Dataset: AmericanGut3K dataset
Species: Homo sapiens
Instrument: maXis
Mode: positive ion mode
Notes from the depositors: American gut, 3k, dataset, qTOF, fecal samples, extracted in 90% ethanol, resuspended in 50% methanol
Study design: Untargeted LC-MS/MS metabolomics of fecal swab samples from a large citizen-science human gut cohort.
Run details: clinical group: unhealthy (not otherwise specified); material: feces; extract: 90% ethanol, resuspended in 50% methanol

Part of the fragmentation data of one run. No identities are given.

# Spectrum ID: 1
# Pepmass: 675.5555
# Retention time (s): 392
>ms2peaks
(89.0609 114)
(121.0629 38)
(133.0873 159)
(135.1184 51)
(139.1102 36)
(143.1069 36)
(149.1317 36)
(177.1114 69)
(247.2407 37)
(265.2539 156)
(266.2500 30)
(283.2631 999)
(284.2667 190)
(291.2367 41)
(301.2775 49)
(357.2805 79)
(661.4546 71)
(672.9311 48)
(673.3999 40)
(673.4326 46)

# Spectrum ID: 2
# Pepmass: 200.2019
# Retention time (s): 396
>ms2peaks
(163.1505 65)
(177.3195 143)
(200.2016 999)

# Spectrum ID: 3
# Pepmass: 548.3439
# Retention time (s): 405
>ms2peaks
(89.0579 78)
(107.0900 57)
(109.1015 37)
(111.1157 40)
(119.0854 41)
(121.0649 56)
(133.0888 72)
(133.0992 81)
(135.1182 58)
(147.1148 80)
(153.1318 42)
(174.1850 38)
(175.1500 86)
(189.1615 102)
(191.1389 52)
(203.1811 36)
(215.1794 64)
(221.1161 44)
(231.2106 999)
(232.2140 222)
(245.2366 57)
(271.2393 78)
(291.2318 52)
(297.1941 44)
(373.2368 46)
(409.3015 45)
(431.2747 42)
(432.2812 44)
(453.3466 42)
(469.3008 40)
(471.2964 271)
(472.2986 173)
(474.3174 37)
(546.3658 49)
(546.4222 61)
(548.3447 100)

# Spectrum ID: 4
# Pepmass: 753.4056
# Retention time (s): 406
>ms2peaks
(87.0436 17)
(89.0606 17)
(119.0840 23)
(133.0883 47)
(136.1196 18)
(147.1200 25)
(177.1118 39)
(187.1498 26)
(291.2398 16)
(325.2756 22)
(453.2989 51)
(459.3086 20)
(511.3377 20)
(513.3141 83)
(514.3302 20)
(571.3592 52)
(573.3379 104)
(574.3481 56)
(631.3923 18)
(633.3572 118)
(634.3603 37)
(691.3695 19)
(692.3954 32)
(693.3818 152)
(694.3851 43)
(695.3807 17)
(695.4375 20)
(749.4493 44)
(749.8409 19)
(750.1780 18)
(750.4048 42)
(750.4398 52)
(750.5013 24)
(751.4221 281)
(751.5158 66)
(753.4037 999)

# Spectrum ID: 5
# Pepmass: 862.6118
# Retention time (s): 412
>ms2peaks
(89.0617 59)
(133.0875 89)
(177.1108 37)
(255.2326 999)
(256.2365 160)
(862.6117 404)

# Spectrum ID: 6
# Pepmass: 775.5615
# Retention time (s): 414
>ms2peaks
(89.0607 61)
(133.0864 94)
(255.2317 999)
(256.2356 186)
(757.5301 41)
(775.5615 210)

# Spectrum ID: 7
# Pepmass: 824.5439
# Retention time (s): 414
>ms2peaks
(85.1022 15)
(87.0456 13)
(131.0838 15)
(133.0856 45)
(139.0810 12)
(147.0802 14)
(175.0980 13)
(177.1134 19)
(178.1234 19)
(255.2294 108)
(256.2352 55)
(257.2348 18)
(276.7675 14)
(288.2663 13)
(406.2700 12)
(409.2708 17)
(523.2934 17)
(525.3414 13)
(595.3286 29)
(615.3011 13)
(641.8958 13)
(654.3834 12)
(703.3788 14)
(752.1564 13)
(757.9770 12)
(762.4909 12)
(763.3851 30)
(820.5989 81)
(821.4677 19)
(821.5309 32)
(821.5816 26)
(822.4689 28)
(822.5388 33)
(824.5423 999)

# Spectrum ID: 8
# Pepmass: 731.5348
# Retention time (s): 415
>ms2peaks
(89.0595 55)
(133.0869 72)
(255.2320 999)
(256.2351 165)
(713.5059 103)
(714.5112 34)
(731.5344 290)

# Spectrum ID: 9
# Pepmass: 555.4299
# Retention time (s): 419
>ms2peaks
(133.0865 31)
(255.2322 999)
(256.2359 174)
(537.4002 143)
(538.4016 35)
(555.4317 60)

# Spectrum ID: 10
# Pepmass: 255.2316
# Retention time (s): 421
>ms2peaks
(85.1013 80)
(89.0585 80)
(241.8034 104)
(255.2307 999)

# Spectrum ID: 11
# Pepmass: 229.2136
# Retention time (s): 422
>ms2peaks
(83.0866 68)
(84.0896 105)
(85.1024 187)
(89.0603 78)
(93.0721 58)
(95.0873 41)
(97.0998 208)
(103.0787 115)
(139.1155 128)
(145.0896 66)
(159.1411 49)
(163.1495 99)
(167.1493 43)
(184.9286 45)
(191.1718 39)
(227.2024 43)
(229.2163 999)

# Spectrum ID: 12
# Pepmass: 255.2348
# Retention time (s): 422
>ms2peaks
(85.1012 36)
(91.0506 46)
(95.0822 85)
(109.0998 61)
(143.1357 65)
(231.2012 24)
(255.2316 999)

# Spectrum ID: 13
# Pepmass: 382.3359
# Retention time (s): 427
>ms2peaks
(81.0651 408)
(95.0879 422)
(100.0780 999)
(113.0579 380)
(117.0941 352)
(118.0876 450)
(119.0492 253)
(121.0586 324)
(149.0967 366)
(151.8868 366)
(160.1222 281)
(163.1372 478)
(172.0776 281)
(175.1138 281)
(184.0794 366)
(197.1360 324)
(198.1458 281)
(213.1530 324)
(214.1208 352)
(228.1839 464)
(248.2095 366)
(256.2304 253)
(281.1311 239)
(282.2785 267)
(327.3219 422)
(334.3133 380)
(336.3245 309)
(341.3316 422)
(358.2327 225)
(363.1910 253)
(363.2688 506)
(363.3101 436)
(367.2973 267)
(380.2275 295)
(380.3902 450)

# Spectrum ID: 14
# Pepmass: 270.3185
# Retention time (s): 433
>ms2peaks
(85.0905 53)
(173.9894 66)
(177.1277 75)
(185.1325 49)
(229.2088 44)
(233.1765 56)
(240.0552 78)
(251.1172 61)
(270.3176 999)

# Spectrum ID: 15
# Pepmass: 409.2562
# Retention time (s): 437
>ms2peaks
(81.0704 59)
(83.0115 66)
(89.0601 46)
(93.0723 66)
(105.0692 46)
(107.0889 125)
(109.1012 63)
(131.0852 50)
(132.0853 46)
(149.0196 66)
(151.1466 46)
(165.0982 50)
(173.1277 61)
(191.0876 55)
(194.1090 50)
(203.1727 66)
(207.2066 111)
(214.1725 52)
(217.1587 55)
(217.2015 46)
(233.1440 50)
(233.2254 72)
(289.2233 105)
(301.2859 53)
(313.2179 50)
(327.2587 53)
(349.2125 61)
(349.2364 57)
(350.2463 59)
(389.2542 57)
(391.2937 48)
(391.3322 46)
(393.3200 83)
(394.3397 65)
(407.2762 112)
(409.2569 999)

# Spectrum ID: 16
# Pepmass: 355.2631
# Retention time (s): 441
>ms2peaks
(77.0077 49)
(81.0709 79)
(85.0671 50)
(90.0536 50)
(95.0854 45)
(97.0448 47)
(100.0643 53)
(109.1010 73)
(113.0795 47)
(119.0855 77)
(123.1184 55)
(145.1009 80)
(147.1163 71)
(149.1248 49)
(151.1587 53)
(153.1651 44)
(175.1551 47)
(177.0894 65)
(183.1120 44)
(185.1384 77)
(187.1468 73)
(189.1633 76)
(196.1199 65)
(199.1419 44)
(207.1421 79)
(211.1485 123)
(213.1677 121)
(219.1801 59)
(225.1674 67)
(243.1772 88)
(247.1660 133)
(255.2102 64)
(265.2505 111)
(319.2416 49)
(331.3036 112)
(355.2602 999)

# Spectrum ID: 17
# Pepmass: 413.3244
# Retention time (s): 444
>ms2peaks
(83.0843 54)
(85.1014 56)
(95.0858 164)
(109.0705 54)
(109.1020 100)
(111.1169 52)
(123.0802 49)
(123.1158 68)
(133.0866 52)
(139.1493 87)
(147.1169 76)
(149.0964 46)
(149.1242 54)
(156.0929 78)
(161.1378 94)
(162.1334 51)
(175.1536 60)
(203.1814 65)
(213.1597 84)
(217.1655 49)
(217.1984 75)
(221.1436 56)
(235.2453 71)
(269.1364 46)
(271.2383 54)
(274.2753 71)
(289.2555 75)
(295.9398 48)
(307.2634 145)
(330.2281 60)
(355.2927 65)
(388.2440 48)
(399.3254 52)
(411.3260 116)
(411.3618 167)
(413.3251 999)

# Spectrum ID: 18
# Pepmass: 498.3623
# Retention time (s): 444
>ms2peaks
(81.0701 70)
(85.0647 36)
(89.0590 127)
(99.1171 39)
(109.1039 89)
(121.0680 39)
(167.0715 38)
(171.1434 45)
(183.1747 40)
(210.0764 39)
(239.2404 57)
(259.2435 64)
(260.2590 38)
(261.2638 56)
(277.2097 44)
(283.2634 999)
(285.2115 43)
(285.2752 42)
(319.2254 40)
(321.2740 37)
(380.2700 44)
(383.2820 48)
(385.2764 52)
(402.2386 38)
(411.2635 39)
(435.3022 38)
(438.2941 58)
(461.3616 58)
(479.3907 182)
(480.3860 57)
(492.3370 52)
(495.3343 189)
(495.3886 64)
(495.4231 46)
(496.3395 75)
(496.3755 84)

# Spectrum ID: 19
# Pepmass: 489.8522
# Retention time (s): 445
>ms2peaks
(81.0691 145)
(87.0462 76)
(89.0640 74)
(95.0872 74)
(105.0657 69)
(109.0995 108)
(117.0891 76)
(121.0995 106)
(123.1236 78)
(133.0849 124)
(135.0070 78)
(135.1186 83)
(147.1158 104)
(158.1004 92)
(167.1443 67)
(175.1460 101)
(177.1134 83)
(179.1495 87)
(201.1434 87)
(207.0911 97)
(219.2099 110)
(237.2169 94)
(273.2626 99)
(283.2639 999)
(284.2649 301)
(291.2671 76)
(292.2660 87)
(297.2404 143)
(340.2175 69)
(346.9405 69)
(370.2227 76)
(399.2770 267)
(473.3600 94)
(475.3867 104)
(487.8344 74)
(488.3273 99)

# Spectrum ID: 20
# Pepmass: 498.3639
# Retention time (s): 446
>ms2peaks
(87.0447 38)
(89.0611 50)
(95.0852 51)
(111.1130 38)
(119.0863 36)
(121.0987 48)
(131.0680 34)
(137.1313 59)
(147.1173 46)
(151.1481 31)
(157.0610 35)
(162.1309 37)
(166.0873 34)
(205.2014 31)
(239.2364 48)
(261.2566 65)
(283.2636 999)
(284.2661 214)
(375.2688 39)
(377.2177 41)
(379.2590 48)
(379.3174 34)
(381.3042 59)
(417.3004 34)
(436.3178 60)
(441.3269 38)
(495.3318 249)
(496.3327 99)
(496.4091 43)
(496.8122 31)
(498.3608 42)

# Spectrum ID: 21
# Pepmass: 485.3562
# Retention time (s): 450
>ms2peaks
(85.0265 90)
(95.0843 138)
(102.0708 93)
(117.0880 106)
(120.0948 80)
(123.1141 67)
(155.1437 67)
(157.0749 67)
(157.1238 164)
(165.0937 122)
(173.0953 87)
(175.1383 74)
(185.1290 67)
(194.0912 96)
(203.1427 77)
(209.1951 71)
(233.1750 71)
(245.2232 74)
(282.9038 96)
(283.2596 64)
(292.2318 77)
(304.3075 64)
(336.3232 71)
(345.3125 77)
(425.2059 74)
(447.2827 64)
(448.3643 106)
(466.3810 135)
(467.3809 74)
(469.3303 67)
(469.6871 87)
(482.3950 209)
(483.3100 212)
(483.3594 109)
(483.4019 145)
(485.3557 999)

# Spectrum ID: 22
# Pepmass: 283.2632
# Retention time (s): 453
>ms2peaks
(97.0972 35)
(149.1358 72)
(172.0882 69)
(175.0872 41)
(190.8772 43)
(242.2473 72)
(283.2612 999)

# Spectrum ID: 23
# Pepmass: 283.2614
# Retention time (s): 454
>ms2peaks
(97.0674 62)
(106.0200 67)
(128.0635 58)
(133.0882 80)
(188.8533 45)
(210.9513 38)
(227.0878 51)
(238.0799 47)
(264.1496 58)
(283.2639 999)

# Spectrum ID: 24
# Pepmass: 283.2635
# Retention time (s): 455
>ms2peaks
(129.0947 45)
(130.1261 34)
(133.1030 55)
(181.0472 51)
(195.0753 41)
(195.1718 47)
(239.2326 58)
(242.2450 36)
(246.0987 40)
(261.8712 40)
(265.1733 47)
(283.2611 999)

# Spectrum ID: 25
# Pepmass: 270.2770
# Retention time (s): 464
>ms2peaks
(85.1011 53)
(93.0709 24)
(136.0764 42)
(141.1077 27)
(148.0121 26)
(161.1321 23)
(187.1495 27)
(221.8910 40)
(225.8665 23)
(252.7345 41)
(270.2802 999)

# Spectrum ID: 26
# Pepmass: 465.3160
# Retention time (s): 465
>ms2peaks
(78.8766 34)
(83.0741 38)
(89.0589 62)
(126.0242 45)
(133.0900 36)
(154.0915 43)
(165.0925 65)
(167.1038 33)
(173.1312 41)
(189.0842 38)
(202.1666 43)
(203.1752 50)
(207.1385 33)
(211.1575 40)
(216.1159 36)
(217.1627 41)
(226.1752 47)
(250.2620 40)
(255.2426 40)
(289.2847 50)
(291.2047 34)
(299.2778 44)
(343.2615 38)
(345.2677 69)
(346.2881 40)
(405.2980 97)
(406.2944 54)
(406.3122 54)
(407.3244 41)
(427.3541 102)
(428.3605 96)
(445.3268 60)
(446.3944 59)
(463.3056 40)
(463.3797 66)
(465.3223 999)

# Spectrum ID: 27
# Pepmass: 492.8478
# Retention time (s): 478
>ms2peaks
(81.0703 40)
(87.0462 43)
(95.0881 43)
(97.1029 97)
(103.0388 57)
(107.0843 86)
(124.1220 51)
(125.0600 44)
(133.0622 38)
(133.0853 111)
(152.1157 46)
(155.0975 62)
(167.1476 41)
(173.1554 55)
(178.1276 62)
(199.1645 132)
(210.1149 94)
(227.2061 36)
(265.1651 46)
(268.1813 57)
(310.3684 48)
(311.2959 999)
(312.2516 35)
(312.2978 95)
(313.2946 70)
(313.8078 35)
(325.2580 36)
(343.2487 38)
(361.2995 38)
(369.2629 40)
(477.3513 41)
(484.3466 40)
(487.3116 36)
(490.2793 36)
(490.3398 35)

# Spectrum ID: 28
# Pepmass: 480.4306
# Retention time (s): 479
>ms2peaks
(81.0689 66)
(89.0606 164)
(133.0869 86)
(137.1337 55)
(144.0845 111)
(145.0992 51)
(167.0905 66)
(175.1229 51)
(177.1144 123)
(195.1194 51)
(197.1326 78)
(207.0297 70)
(225.2547 62)
(235.1111 60)
(239.1508 86)
(241.1370 55)
(243.1720 51)
(281.1758 105)
(301.2882 60)
(309.2386 70)
(311.2938 308)
(312.2858 64)
(313.2612 60)
(313.3107 76)
(337.2391 62)
(357.3347 55)
(371.3297 74)
(388.0931 66)
(389.3421 68)
(417.2904 53)
(463.3361 90)
(463.3946 999)
(464.3989 103)
(477.2924 117)
(478.2911 80)
(478.3268 55)

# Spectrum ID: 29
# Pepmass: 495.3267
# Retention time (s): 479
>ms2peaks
(81.0736 47)
(85.1029 47)
(89.0559 49)
(105.0475 62)
(113.0616 96)
(119.0861 75)
(124.1216 47)
(133.0959 55)
(164.1094 68)
(175.1472 51)
(177.1163 164)
(199.1683 83)
(202.1730 53)
(220.1332 47)
(248.2133 60)
(268.2778 47)
(285.2754 47)
(311.2108 98)
(311.2923 609)
(312.2978 202)
(313.3043 55)
(317.3183 72)
(337.2209 51)
(358.2923 49)
(380.4351 79)
(399.7990 72)
(403.3147 74)
(433.3410 109)
(436.3476 53)
(457.3681 100)
(477.3921 53)
(477.4301 87)
(492.8202 55)
(493.3624 138)
(493.5365 68)
(495.3257 999)

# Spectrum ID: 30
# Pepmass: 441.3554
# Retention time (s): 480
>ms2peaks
(107.0823 46)
(109.1016 84)
(111.1185 42)
(121.1023 38)
(135.1158 51)
(147.1209 57)
(155.1013 57)
(162.1396 46)
(187.1490 38)
(206.1247 51)
(215.1799 44)
(219.0999 55)
(245.1960 61)
(253.1873 48)
(263.2662 34)
(306.2404 46)
(321.3154 53)
(323.2905 32)
(335.2693 40)
(337.3000 46)
(338.1107 48)
(341.3040 46)
(349.3397 53)
(366.3184 34)
(379.3063 40)
(383.3218 34)
(405.1880 40)
(407.2712 69)
(423.3558 31)
(424.3572 46)
(426.3410 95)
(438.5101 48)
(439.3544 76)
(439.5098 42)
(439.6795 57)
(441.3546 999)

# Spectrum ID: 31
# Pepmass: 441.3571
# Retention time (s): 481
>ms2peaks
(81.0722 42)
(87.0440 26)
(95.0858 59)
(97.1040 20)
(107.0859 19)
(109.1042 40)
(119.0854 19)
(121.1080 26)
(123.0831 20)
(123.1181 42)
(125.0960 21)
(125.1328 34)
(133.1041 31)
(135.1205 24)
(143.1038 21)
(149.0921 21)
(149.1310 19)
(151.1451 32)
(163.1441 23)
(164.9783 23)
(165.0887 50)
(165.1158 21)
(165.1656 32)
(193.1571 18)
(222.2256 28)
(231.2127 22)
(239.1228 21)
(249.0360 22)
(367.3403 19)
(381.3265 26)
(384.3186 28)
(405.3599 22)
(424.3692 20)
(425.3437 30)
(435.2791 21)
(441.3557 999)

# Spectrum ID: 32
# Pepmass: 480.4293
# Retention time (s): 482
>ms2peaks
(95.0897 208)
(98.1045 111)
(109.0743 101)
(109.1050 191)
(117.0899 108)
(127.1479 205)
(133.0892 114)
(134.0885 104)
(151.0956 101)
(152.1036 108)
(161.1315 114)
(176.1343 90)
(177.1117 128)
(214.1385 132)
(221.1354 121)
(223.1165 101)
(229.1632 108)
(233.1778 101)
(246.1525 97)
(261.2531 104)
(276.1625 104)
(281.7437 90)
(283.2610 999)
(283.2948 114)
(284.2639 253)
(289.2387 128)
(311.2936 166)
(314.3083 111)
(422.2868 97)
(433.3651 94)
(437.3127 90)
(462.3582 118)
(463.4022 700)
(464.4039 173)
(477.3242 212)
(480.4276 302)

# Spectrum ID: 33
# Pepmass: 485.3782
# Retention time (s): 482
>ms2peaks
(83.0819 60)
(86.1054 77)
(101.0853 65)
(117.0891 58)
(133.0895 63)
(135.1149 89)
(145.1004 55)
(163.1257 97)
(173.1540 123)
(175.1477 70)
(185.1348 77)
(187.1537 70)
(221.2281 70)
(240.1441 60)
(249.1827 109)
(275.2355 60)
(288.0280 89)
(311.2949 285)
(317.1648 82)
(322.0278 68)
(337.3595 63)
(338.3159 55)
(339.3478 72)
(341.9826 80)
(357.2111 68)
(369.3162 58)
(419.3364 58)
(420.7368 65)
(424.3629 77)
(425.3279 58)
(481.2650 92)
(482.3967 220)
(483.2219 58)
(483.2693 87)
(483.3248 999)
(485.3837 929)

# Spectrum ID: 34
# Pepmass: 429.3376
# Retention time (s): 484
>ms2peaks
(81.0709 201)
(88.9145 87)
(95.0791 93)
(102.0704 98)
(107.0866 133)
(113.0949 98)
(120.0791 242)
(121.1049 84)
(137.1314 103)
(151.0830 114)
(159.1228 117)
(161.1359 152)
(163.1470 114)
(165.1637 84)
(166.0879 223)
(173.0998 120)
(175.1473 128)
(177.1109 84)
(177.1269 87)
(202.1322 98)
(213.1635 93)
(218.2010 120)
(220.2097 112)
(241.1925 101)
(283.2434 93)
(287.1978 142)
(311.2985 694)
(312.2970 125)
(351.2954 109)
(352.3065 131)
(383.3384 84)
(394.3235 98)
(409.3459 242)
(411.3242 212)
(411.3631 139)
(429.3388 999)

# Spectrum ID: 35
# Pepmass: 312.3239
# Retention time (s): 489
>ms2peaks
(95.0902 55)
(113.0210 69)
(121.0990 62)
(150.1297 42)
(211.1199 46)
(231.2122 73)
(239.1538 62)
(240.1477 57)
(240.2313 42)
(255.2343 55)
(270.2797 230)
(273.8817 49)
(310.3142 42)
(310.3439 46)
(312.3254 999)

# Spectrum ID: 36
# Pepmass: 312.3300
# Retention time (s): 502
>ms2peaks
(116.0647 932)
(159.1139 799)
(218.8679 699)
(243.2122 932)
(268.3029 600)
(269.3020 566)
(275.0389 999)
(275.2770 566)
(279.2250 633)
(310.2414 966)
(310.3490 733)

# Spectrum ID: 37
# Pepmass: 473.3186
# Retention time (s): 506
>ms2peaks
(89.0610 30)
(98.9860 39)
(116.9930 34)
(133.1007 47)
(149.1240 67)
(153.1603 36)
(172.1197 40)
(177.1045 37)
(197.2227 44)
(208.2119 33)
(235.1736 30)
(249.0689 230)
(250.0697 49)
(273.2618 43)
(291.3157 47)
(291.7073 40)
(292.3044 34)
(294.2886 30)
(298.1706 37)
(305.1320 362)
(306.1306 110)
(307.1094 30)
(361.1920 999)
(362.1941 242)
(363.2111 77)
(411.3444 59)
(412.3442 69)
(417.2516 356)
(418.2534 154)
(455.3494 34)
(470.3797 30)
(471.3415 212)
(473.3227 521)

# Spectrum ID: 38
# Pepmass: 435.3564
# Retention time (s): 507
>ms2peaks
(81.0697 48)
(98.9851 999)
(103.0384 63)
(116.9894 102)
(131.0813 60)
(150.0391 63)
(153.1624 47)
(164.0880 35)
(172.0423 52)
(172.1237 39)
(177.1590 35)
(178.9972 41)
(187.1459 43)
(196.9772 39)
(197.0117 76)
(213.0058 141)
(214.9815 43)
(229.0022 82)
(267.0950 43)
(267.1785 74)
(269.0941 33)
(283.2690 41)
(315.2271 43)
(346.3192 43)
(353.2499 43)
(393.3003 39)
(393.3589 71)
(395.2985 48)
(416.2472 37)
(433.1181 67)
(433.3023 71)

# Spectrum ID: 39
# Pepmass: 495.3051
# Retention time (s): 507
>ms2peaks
(95.0864 38)
(98.9833 37)
(135.1195 38)
(138.0127 34)
(143.0979 38)
(151.1495 42)
(155.0082 35)
(159.1193 51)
(171.0801 37)
(173.0982 40)
(175.1318 35)
(206.1611 57)
(207.1203 33)
(229.0718 33)
(235.9118 37)
(249.1289 44)
(257.2257 31)
(261.2668 51)
(267.1804 45)
(283.2322 48)
(288.2681 31)
(317.3214 75)
(325.3151 47)
(335.3388 33)
(363.1453 67)
(373.3094 33)
(401.2416 34)
(424.3739 33)
(433.3257 119)
(433.3620 50)
(461.3590 51)
(474.3599 38)
(475.3936 51)
(487.7654 40)
(493.2970 75)
(493.3509 999)

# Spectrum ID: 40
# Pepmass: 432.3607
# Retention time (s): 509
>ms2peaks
(89.0578 49)
(98.9843 321)
(109.1044 97)
(110.1038 57)
(116.9940 72)
(129.0708 51)
(151.0731 106)
(152.0809 80)
(155.9994 55)
(164.0855 203)
(165.1176 53)
(166.1641 65)
(180.9752 72)
(183.0006 74)
(189.0937 129)
(191.1064 999)
(192.1098 65)
(197.0092 51)
(213.0089 93)
(213.1245 57)
(217.1241 72)
(227.0389 95)
(267.0861 51)
(305.2080 85)
(386.3163 51)
(394.2967 61)
(394.3821 122)
(415.2577 120)
(415.3459 99)
(416.2158 53)
(417.3729 78)
(429.3864 80)
(430.2217 57)
(430.2755 76)
(430.3689 141)
(432.3573 141)
